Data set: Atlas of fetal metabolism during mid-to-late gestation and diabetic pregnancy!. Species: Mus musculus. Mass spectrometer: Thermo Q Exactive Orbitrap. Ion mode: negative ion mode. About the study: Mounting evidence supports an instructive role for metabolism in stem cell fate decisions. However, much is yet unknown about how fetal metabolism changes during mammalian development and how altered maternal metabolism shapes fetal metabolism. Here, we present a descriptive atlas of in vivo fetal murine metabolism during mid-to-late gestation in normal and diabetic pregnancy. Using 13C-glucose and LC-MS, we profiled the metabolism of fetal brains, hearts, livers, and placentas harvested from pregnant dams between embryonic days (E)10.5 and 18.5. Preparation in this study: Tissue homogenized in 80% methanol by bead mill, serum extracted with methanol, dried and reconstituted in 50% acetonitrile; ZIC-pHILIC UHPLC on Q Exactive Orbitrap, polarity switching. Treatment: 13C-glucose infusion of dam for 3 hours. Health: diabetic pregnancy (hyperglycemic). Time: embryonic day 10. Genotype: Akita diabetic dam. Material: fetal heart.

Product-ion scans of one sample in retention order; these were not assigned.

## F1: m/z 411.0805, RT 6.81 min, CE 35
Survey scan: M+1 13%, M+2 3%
62.963,36.9  80.973,10.0  329.099,13.8  347.110,100.0  375.060,8.6  393.070,43.9

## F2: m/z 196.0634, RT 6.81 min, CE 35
59.012,2.9  68.013,14.6  70.944,21.9  72.942,19.3  78.957,85.1  79.956,16.6  80.963,5.5  87.971,5.5  89.968,5.9  121.028,2.7  136.006,3.8  146.081,6.5  152.036,7.8  160.840,56.7  167.010,65.5  196.063,100.0

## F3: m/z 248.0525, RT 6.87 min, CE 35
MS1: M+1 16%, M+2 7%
79.956,4.3  89.023,4.1  101.023,6.1  104.032,5.1  119.033,5.1  122.043,3.8  152.994,3.4  156.004,4.3  166.053,79.2  168.049,8.2  184.001,4.7  196.063,100.0  198.059,13.9  248.052,4.2

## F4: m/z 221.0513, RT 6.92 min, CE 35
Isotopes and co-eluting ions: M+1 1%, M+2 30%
55.969,24.6  72.956,25.4  78.041,30.0  92.033,32.9  114.086,24.5  123.046,28.6  129.991,100.0

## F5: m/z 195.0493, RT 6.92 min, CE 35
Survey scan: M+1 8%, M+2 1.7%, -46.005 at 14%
57.033,3.4  59.012,9.0  70.944,9.4  71.012,7.9  72.941,11.9  72.991,8.5  75.007,100.0  85.028,6.4  87.007,9.1  89.023,17.6  89.968,4.0  97.003,4.4  101.023,3.0  107.048,14.7  129.018,26.1  141.017,5.1  151.038,9.1  152.008,6.4  157.035,4.2  159.028,3.5  160.840,32.3  177.039,24.6  195.049,76.8

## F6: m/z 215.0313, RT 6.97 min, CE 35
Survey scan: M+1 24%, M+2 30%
59.012,37.2  89.023,100.0  128.049,68.9  195.139,46.4

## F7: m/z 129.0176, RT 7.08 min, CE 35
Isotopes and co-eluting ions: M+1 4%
57.033,8.5  58.992,10.0  67.017,17.2  68.994,9.0  85.028,55.9  88.039,100.0  92.926,3.6  129.017,12.0

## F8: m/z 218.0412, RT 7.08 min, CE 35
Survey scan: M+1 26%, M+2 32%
51.194,64.8  57.343,65.2  82.798,74.7  84.269,65.3  90.668,69.0  91.242,100.0  135.182,80.4

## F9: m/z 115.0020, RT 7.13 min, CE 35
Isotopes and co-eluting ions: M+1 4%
71.012,100.0  115.002,11.2

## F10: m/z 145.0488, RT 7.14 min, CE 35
59.012,13.5  71.012,6.3  72.008,6.6  74.023,11.1  75.007,8.1  84.044,6.8  84.052,4.9  85.028,10.0  87.007,41.8  102.055,33.4  102.063,6.0  104.034,100.0  111.030,6.9  116.034,4.2  129.018,4.4

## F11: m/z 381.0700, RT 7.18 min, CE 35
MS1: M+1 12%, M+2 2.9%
62.963,32.5  80.973,8.3  124.006,27.9  299.089,11.7  317.099,100.0  345.049,5.5  363.060,36.0

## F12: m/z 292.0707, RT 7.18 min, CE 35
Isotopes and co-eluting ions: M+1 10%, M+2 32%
78.957,16.8  152.994,13.6  168.041,40.4  171.005,3.0  242.079,100.0

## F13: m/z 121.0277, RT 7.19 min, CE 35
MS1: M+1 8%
76.038,1.6  77.107,1.0  93.033,9.0  108.020,2.1  121.028,100.0

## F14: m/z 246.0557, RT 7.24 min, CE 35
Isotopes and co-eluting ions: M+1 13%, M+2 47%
78.958,5.2  79.956,4.6  166.053,70.6  196.063,100.0

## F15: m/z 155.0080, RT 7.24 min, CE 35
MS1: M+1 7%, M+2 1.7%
68.013,97.4  111.018,29.5  111.030,4.1  112.002,5.8  155.008,100.0

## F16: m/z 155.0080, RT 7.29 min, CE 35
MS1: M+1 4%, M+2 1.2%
63.983,7.0  68.013,17.7  85.039,87.4  97.002,19.3  113.059,100.0  113.096,11.3  114.029,17.0  129.054,9.7  129.062,7.4  139.002,11.7  139.075,9.1

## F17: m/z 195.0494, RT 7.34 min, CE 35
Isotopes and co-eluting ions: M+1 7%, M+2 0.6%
59.012,13.6  71.012,10.6  72.991,6.7  75.007,100.0  85.028,7.3  87.007,13.9  89.023,16.9  99.007,6.1  101.022,3.5  129.018,25.0  141.017,4.6  159.028,4.2  160.841,10.8  177.039,26.6  195.049,73.0

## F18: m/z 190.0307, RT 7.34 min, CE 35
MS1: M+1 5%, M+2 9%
57.033,9.5  59.012,6.7  62.963,9.1  67.017,3.9  71.012,41.0  75.007,10.8  83.012,9.3  83.049,4.3  85.028,15.4  87.007,33.8  89.023,16.7  99.007,4.0  101.023,30.3  102.033,3.6  103.028,32.1  103.036,8.7  111.007,8.4  111.043,17.0  119.024,5.9  129.018,14.8  129.054,28.5  131.033,9.3  145.049,6.3  147.018,5.9  148.039,3.0  155.033,30.3  173.044,100.0  174.046,3.1

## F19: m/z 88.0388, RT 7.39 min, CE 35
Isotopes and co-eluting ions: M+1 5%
59.012,1.9  71.012,1.2  88.039,100.0

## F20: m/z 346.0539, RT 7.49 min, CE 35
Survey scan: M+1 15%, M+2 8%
78.957,100.0  96.968,34.8  134.045,14.3  150.978,5.2  346.054,3.8

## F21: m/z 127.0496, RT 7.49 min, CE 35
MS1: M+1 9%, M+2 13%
58.992,7.4  68.994,6.5  85.028,3.0  88.039,100.0

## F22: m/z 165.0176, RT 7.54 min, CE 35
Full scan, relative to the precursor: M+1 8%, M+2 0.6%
60.043,3.0  61.019,6.3  68.994,100.0  74.022,69.3  78.957,17.3  79.956,20.4  87.026,3.3  89.041,42.1  100.029,21.5  105.036,3.0  113.034,4.4  118.039,30.6  121.028,28.6  122.031,7.6  123.033,30.5  124.006,15.8  127.050,5.4  131.044,10.5  150.016,8.1

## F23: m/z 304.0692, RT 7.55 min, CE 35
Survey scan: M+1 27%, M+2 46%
79.956,6.9  124.006,100.0

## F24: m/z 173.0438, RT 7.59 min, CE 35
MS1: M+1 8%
71.012,10.5  71.049,9.3  83.048,9.1  85.028,11.9  85.064,35.4  87.007,22.6  92.108,6.2  101.023,7.8  111.044,13.7  112.011,16.1  113.014,9.1  113.059,100.0  115.038,23.5  123.013,6.9  129.054,48.1  131.069,52.1  157.049,76.6

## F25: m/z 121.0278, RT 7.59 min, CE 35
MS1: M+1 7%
74.998,1.5  81.922,1.7  93.033,9.5  108.020,1.6  121.028,100.0

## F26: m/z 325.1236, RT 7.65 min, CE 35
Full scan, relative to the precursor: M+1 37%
125.034,3.5  127.050,19.4  128.034,7.0  145.060,100.0

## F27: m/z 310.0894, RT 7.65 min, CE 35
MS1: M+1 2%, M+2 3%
79.956,6.0  124.006,100.0

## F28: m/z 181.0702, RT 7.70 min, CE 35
50.997,3.8  55.020,3.9  59.012,17.8  60.016,12.9  61.019,12.1  71.012,39.1  71.908,4.2  72.016,9.5  73.019,22.3  74.022,8.4  78.957,100.0  79.956,7.8  89.023,13.9  91.030,9.1  93.033,6.0  93.044,18.5  94.028,22.0  95.023,9.1  95.960,36.2  96.968,24.0  101.023,5.4  109.039,8.8  115.030,5.1  122.984,9.7  124.006,89.6  127.050,6.0  135.031,15.5  137.034,38.9  137.042,5.0  138.018,23.4  138.029,23.8  143.864,7.0  145.013,7.1  145.060,25.4  152.010,8.4  152.952,4.8

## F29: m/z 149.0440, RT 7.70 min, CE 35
59.012,9.7  71.012,9.2  74.022,3.2  89.023,5.7  89.041,3.8  104.061,100.0  105.064,68.3  121.028,3.1  131.044,74.7  132.047,18.1

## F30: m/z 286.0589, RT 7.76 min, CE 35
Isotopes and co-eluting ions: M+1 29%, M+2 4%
79.956,6.5  80.963,8.7  124.006,6.6  136.006,3.5  166.016,100.0

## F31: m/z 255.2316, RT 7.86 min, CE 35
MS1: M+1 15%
124.006,0.6  255.232,100.0

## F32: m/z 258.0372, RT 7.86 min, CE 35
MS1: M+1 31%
78.957,5.9  102.054,23.8  110.984,5.6  128.034,35.0  146.044,100.0

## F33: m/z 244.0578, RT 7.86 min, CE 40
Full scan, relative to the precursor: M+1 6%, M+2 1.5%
60.992,55.5  78.957,100.0  95.960,40.8  96.968,52.1  122.984,19.9  152.010,18.0

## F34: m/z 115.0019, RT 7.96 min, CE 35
59.012,5.5  60.991,24.9  67.002,3.5  71.049,15.1  72.007,7.6  72.968,7.1  73.028,100.0  74.023,7.8  87.008,3.9  99.007,17.5

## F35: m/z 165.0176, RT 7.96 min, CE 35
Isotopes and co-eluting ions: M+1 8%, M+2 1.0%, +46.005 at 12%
68.994,100.0  78.957,60.4  79.956,27.9  80.963,6.8  95.960,6.5  100.039,16.2  137.009,4.5

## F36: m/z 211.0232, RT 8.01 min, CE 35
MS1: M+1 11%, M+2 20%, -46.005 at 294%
78.957,100.0  79.937,3.5  96.968,68.7  125.059,4.7  140.010,64.8  152.994,23.3  154.949,4.5  197.990,5.5

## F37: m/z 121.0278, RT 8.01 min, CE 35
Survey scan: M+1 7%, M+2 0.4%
75.917,1.3  90.907,1.3  93.033,9.9  108.020,2.5  121.028,100.0

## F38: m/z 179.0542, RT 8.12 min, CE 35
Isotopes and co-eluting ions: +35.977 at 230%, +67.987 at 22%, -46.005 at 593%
59.012,10.8  60.035,12.5  61.019,9.0  71.012,22.5  82.028,11.8  87.007,28.4  90.046,13.0  91.049,12.7  92.049,17.8  108.044,10.6  108.933,15.0  135.019,12.0  136.038,100.0  145.150,7.9  162.018,10.2  174.103,9.2  179.055,19.1

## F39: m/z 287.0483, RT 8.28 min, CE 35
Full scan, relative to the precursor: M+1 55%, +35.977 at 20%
88.039,15.7  115.002,5.3  124.006,6.7  132.028,100.0  166.017,8.3  167.020,4.5  172.009,3.7

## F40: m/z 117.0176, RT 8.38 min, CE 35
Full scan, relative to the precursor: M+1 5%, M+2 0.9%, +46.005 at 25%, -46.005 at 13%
59.012,3.3  60.992,6.5  71.012,3.2  73.028,100.0  99.007,3.1  117.018,12.8
